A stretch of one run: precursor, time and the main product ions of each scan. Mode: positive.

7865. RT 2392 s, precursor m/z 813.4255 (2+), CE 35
mz_values = np.array([496.3156, 633.7701, 643.3735, 683.4115, 690.3795, 731.2377, 739.9455, 742.4108, 770.5078, 884.5561, 983.5690, 984.5580, 1266.7872, 1379.7806])
intensity_values = np.array([33, 26, 571, 43, 164, 39, 225, 40, 26, 52, 1000, 35, 47, 97])

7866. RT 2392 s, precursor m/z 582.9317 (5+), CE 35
mz_values = np.array([469.3909, 526.5826, 549.8795, 554.9924, 611.5938, 620.5742, 646.3475, 647.2639, 650.6850, 687.4072, 739.7576, 1968.9137, 1990.5969, 1998.9841])
intensity_values = np.array([78, 91, 125, 123, 86, 114, 108, 79, 1000, 253, 240, 76, 112, 166])

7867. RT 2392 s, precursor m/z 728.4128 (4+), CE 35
mz_values = np.array([469.3024, 582.6778, 620.8007, 650.6530, 658.8090, 687.4938, 701.6968, 777.3875, 809.3232, 815.1379, 861.4205, 867.2043, 916.3051, 1970.3400])
intensity_values = np.array([35, 57, 85, 266, 32, 68, 73, 173, 32, 269, 51, 1000, 384, 57])

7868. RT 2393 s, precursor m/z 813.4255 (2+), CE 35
mz_values = np.array([496.3521, 643.3669, 644.4024, 690.6055, 731.3334, 740.1878, 742.4481, 884.5313, 983.5475, 984.5836, 1266.6503, 1267.8004, 1379.7148, 1380.8007])
intensity_values = np.array([37, 668, 130, 202, 47, 340, 40, 48, 1000, 312, 54, 28, 80, 40])

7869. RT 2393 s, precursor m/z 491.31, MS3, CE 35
mz_values = np.array([147.9564, 227.0278, 245.1045, 246.1423, 247.1830, 343.7758, 344.3913, 392.2551, 393.1803, 394.2115])
intensity_values = np.array([24, 14, 767, 1000, 672, 17, 16, 20, 13, 30])

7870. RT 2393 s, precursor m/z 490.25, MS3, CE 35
mz_values = np.array([245.0803, 246.1041, 393.2555])
intensity_values = np.array([1000, 738, 43])

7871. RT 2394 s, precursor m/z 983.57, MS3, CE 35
mz_values = np.array([528.3402, 657.4089, 770.4734, 866.8823, 867.6423, 868.6967, 884.5249, 938.7755, 939.7925, 955.6539, 965.6708, 966.6306])
intensity_values = np.array([11, 28, 15, 14, 28, 14, 233, 13, 23, 1000, 33, 34])

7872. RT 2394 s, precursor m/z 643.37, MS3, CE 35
mz_values = np.array([284.1707, 342.2105, 360.2653, 363.1359, 365.2398, 369.2457, 379.2551, 397.3190, 450.3082, 468.3319, 478.3983, 496.3730, 508.3670, 625.2808])
intensity_values = np.array([228, 22, 28, 20, 93, 149, 27, 345, 25, 175, 201, 1000, 19, 97])

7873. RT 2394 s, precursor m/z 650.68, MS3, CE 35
mz_values = np.array([431.7465, 497.4907, 506.9766, 549.7656, 550.3930, 582.9573, 583.8200, 620.6675, 621.5513, 625.8867, 626.5580, 638.2422, 641.8461, 642.5305])
intensity_values = np.array([54, 89, 86, 173, 79, 777, 54, 1000, 124, 45, 64, 77, 93, 44])

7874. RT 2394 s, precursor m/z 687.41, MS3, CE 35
mz_values = np.array([501.3553, 550.3648, 583.2632, 608.6579, 611.2238, 620.4316, 645.0793, 647.5836, 650.5601, 651.3533, 653.0294, 659.1047, 676.9811, 677.9832])
intensity_values = np.array([130, 97, 40, 55, 122, 103, 24, 37, 1000, 44, 40, 67, 66, 16])

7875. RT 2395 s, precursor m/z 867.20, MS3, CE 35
mz_values = np.array([646.9612, 647.6923, 810.1546, 814.8287, 823.8220, 824.7256, 829.1394, 834.6249, 841.3019, 846.2444, 847.7703, 852.0502, 855.5610, 857.7191])
intensity_values = np.array([347, 144, 123, 125, 269, 110, 217, 234, 118, 113, 141, 186, 1000, 459])

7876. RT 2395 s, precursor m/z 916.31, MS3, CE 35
mz_values = np.array([647.1113, 794.6563, 834.6196, 839.8100, 840.8824, 867.3699, 877.9974, 878.7703, 895.1153, 896.2225, 898.5443, 901.2702, 904.3696, 906.9608])
intensity_values = np.array([85, 105, 112, 84, 93, 95, 258, 305, 80, 255, 112, 187, 1000, 153])

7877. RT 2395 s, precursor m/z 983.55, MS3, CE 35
mz_values = np.array([528.4410, 657.5901, 867.4933, 868.5089, 884.6177, 938.6907, 939.6686, 955.6941, 965.5302, 966.6289])
intensity_values = np.array([17, 29, 19, 25, 245, 10, 25, 1000, 45, 46])

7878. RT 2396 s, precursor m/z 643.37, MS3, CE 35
mz_values = np.array([284.2150, 300.2471, 320.2098, 351.0666, 359.9940, 365.2007, 369.3287, 397.2790, 450.5713, 451.4372, 468.3831, 478.3235, 496.3187, 625.3430])
intensity_values = np.array([208, 31, 47, 22, 25, 97, 159, 714, 65, 27, 139, 318, 1000, 131])

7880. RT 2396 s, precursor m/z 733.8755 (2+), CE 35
mz_values = np.array([244.1070, 603.8660, 612.5800, 661.0676, 725.2067, 909.5279, 963.5784, 1059.5605, 1060.7400, 1110.5969, 1205.6587, 1206.5596, 1223.6592, 1224.6796])
intensity_values = np.array([157, 71, 47, 84, 44, 29, 37, 105, 33, 56, 54, 61, 1000, 367])

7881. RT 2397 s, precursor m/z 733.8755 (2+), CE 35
mz_values = np.array([244.2178, 408.2390, 647.1276, 652.4951, 661.1965, 725.2169, 1059.5319, 1060.5264, 1205.6377, 1206.5408, 1207.6432, 1223.6724, 1224.6599, 1225.7684])
intensity_values = np.array([174, 41, 43, 70, 85, 92, 156, 95, 56, 78, 45, 1000, 690, 141])

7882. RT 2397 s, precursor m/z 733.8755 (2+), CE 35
mz_values = np.array([244.2399, 604.0569, 612.5784, 647.2545, 661.1729, 725.2422, 726.0837, 963.5764, 1059.6072, 1060.7781, 1206.7393, 1223.6564, 1224.6765, 1225.6761])
intensity_values = np.array([250, 126, 51, 55, 93, 94, 62, 48, 153, 104, 63, 1000, 666, 210])

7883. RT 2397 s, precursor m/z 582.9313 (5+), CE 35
mz_values = np.array([520.7827, 526.5760, 550.1086, 555.0464, 620.6390, 646.3696, 647.0205, 650.6854, 680.4006, 687.4008, 734.1324, 739.7667, 777.3954, 1965.9592])
intensity_values = np.array([69, 88, 163, 122, 90, 77, 76, 1000, 64, 201, 60, 211, 84, 346])

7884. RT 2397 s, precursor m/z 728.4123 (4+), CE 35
mz_values = np.array([469.2791, 582.6216, 620.6823, 646.4293, 650.6666, 687.5291, 701.6880, 777.5967, 815.1533, 867.1636, 916.2704, 1932.0533, 1967.6276, 1976.4474])
intensity_values = np.array([51, 71, 83, 43, 253, 90, 61, 134, 238, 1000, 341, 46, 88, 44])

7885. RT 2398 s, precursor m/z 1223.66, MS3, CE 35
mz_values = np.array([616.4485, 746.6067, 816.5479, 951.4127, 961.4243, 979.5966, 1060.6172, 1177.9491, 1178.7716, 1187.6659, 1188.7295, 1195.6875, 1205.6428, 1206.6051])
intensity_values = np.array([76, 81, 101, 87, 124, 308, 118, 129, 105, 79, 73, 620, 583, 1000])

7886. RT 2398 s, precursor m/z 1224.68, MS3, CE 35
mz_values = np.array([615.8862, 746.6417, 900.5897, 951.4131, 961.5972, 962.6218, 979.6226, 1126.5719, 1179.7805, 1195.5363, 1196.5935, 1205.7777, 1206.6306, 1207.6493])
intensity_values = np.array([132, 117, 93, 128, 134, 122, 416, 105, 171, 424, 252, 630, 1000, 466])

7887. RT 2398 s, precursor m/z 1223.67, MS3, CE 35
mz_values = np.array([474.2502, 616.5084, 746.5085, 798.6022, 962.6990, 979.4698, 1069.6094, 1081.6685, 1177.4636, 1178.7174, 1188.7169, 1195.6370, 1205.6951, 1206.7419])
intensity_values = np.array([91, 99, 87, 83, 177, 179, 75, 125, 167, 146, 132, 491, 1000, 670])

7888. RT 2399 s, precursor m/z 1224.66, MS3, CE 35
mz_values = np.array([616.5085, 816.6398, 859.3372, 962.5825, 979.6320, 980.4957, 1060.6855, 1178.6218, 1179.6504, 1195.6659, 1196.7219, 1205.6814, 1206.6539, 1207.7083])
intensity_values = np.array([207, 168, 89, 87, 214, 186, 184, 201, 205, 658, 315, 517, 1000, 420])

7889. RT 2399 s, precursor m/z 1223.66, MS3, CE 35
mz_values = np.array([616.4597, 825.4693, 909.8435, 951.4702, 961.4448, 962.5404, 979.5519, 1060.7251, 1177.7019, 1178.7162, 1188.4619, 1195.7117, 1205.6151, 1206.6943])
intensity_values = np.array([167, 75, 119, 101, 90, 59, 245, 68, 136, 98, 206, 443, 870, 1000])

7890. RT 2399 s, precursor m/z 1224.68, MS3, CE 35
mz_values = np.array([817.4521, 860.5332, 962.3540, 979.6383, 980.4678, 1024.7427, 1060.6760, 1061.7357, 1111.4224, 1195.6067, 1196.6758, 1205.5854, 1206.6624, 1207.7085])
intensity_values = np.array([147, 125, 175, 309, 197, 111, 107, 192, 110, 481, 442, 599, 1000, 977])

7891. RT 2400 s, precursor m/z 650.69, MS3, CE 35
mz_values = np.array([418.7503, 427.4357, 500.7778, 507.0714, 519.4702, 549.7882, 573.6221, 583.0536, 620.6132, 621.3486, 626.4776, 638.3983, 639.3774, 641.8759])
intensity_values = np.array([33, 31, 37, 112, 45, 228, 79, 750, 1000, 55, 89, 80, 58, 137])

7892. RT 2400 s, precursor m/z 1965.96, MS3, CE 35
mz_values = np.array([1858.5837, 1890.1248, 1897.9314, 1907.1436, 1934.2131, 1937.7446, 1942.7019, 1948.1494, 1951.0259, 1954.1174, 1954.7434, 1958.1663, 1961.0823, 1963.9836])
intensity_values = np.array([108, 323, 87, 1000, 197, 67, 281, 291, 706, 134, 143, 91, 309, 651])

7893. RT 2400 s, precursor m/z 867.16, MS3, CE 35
mz_values = np.array([638.4113, 647.0955, 777.4297, 815.5291, 824.5117, 834.0717, 838.2330, 838.9606, 840.5938, 851.9600, 853.7651, 854.7910, 855.5400, 857.8995])
intensity_values = np.array([103, 613, 179, 306, 105, 277, 88, 93, 106, 202, 137, 152, 1000, 313])

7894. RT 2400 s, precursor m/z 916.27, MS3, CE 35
mz_values = np.array([720.7144, 727.2654, 835.1566, 840.6118, 853.9959, 861.1910, 864.3623, 867.0620, 872.5018, 883.4119, 890.3992, 896.3379, 901.3505, 904.5031])
intensity_values = np.array([98, 139, 175, 83, 103, 138, 159, 122, 220, 118, 85, 138, 224, 1000])

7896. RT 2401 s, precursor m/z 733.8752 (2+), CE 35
mz_values = np.array([244.1058, 604.0855, 612.4716, 652.1337, 661.1059, 725.2144, 963.5203, 1059.5372, 1060.6770, 1110.5334, 1205.6703, 1206.6299, 1223.6820, 1224.7576])
intensity_values = np.array([179, 56, 60, 42, 85, 66, 53, 187, 49, 41, 92, 65, 1000, 421])

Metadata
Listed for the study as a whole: food metagenome, blank sample
Acquired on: LTQ-FT (Thermo Fisher Scientific)
Sample: organism: food metagenome; food: Cheeses (processed)
Study: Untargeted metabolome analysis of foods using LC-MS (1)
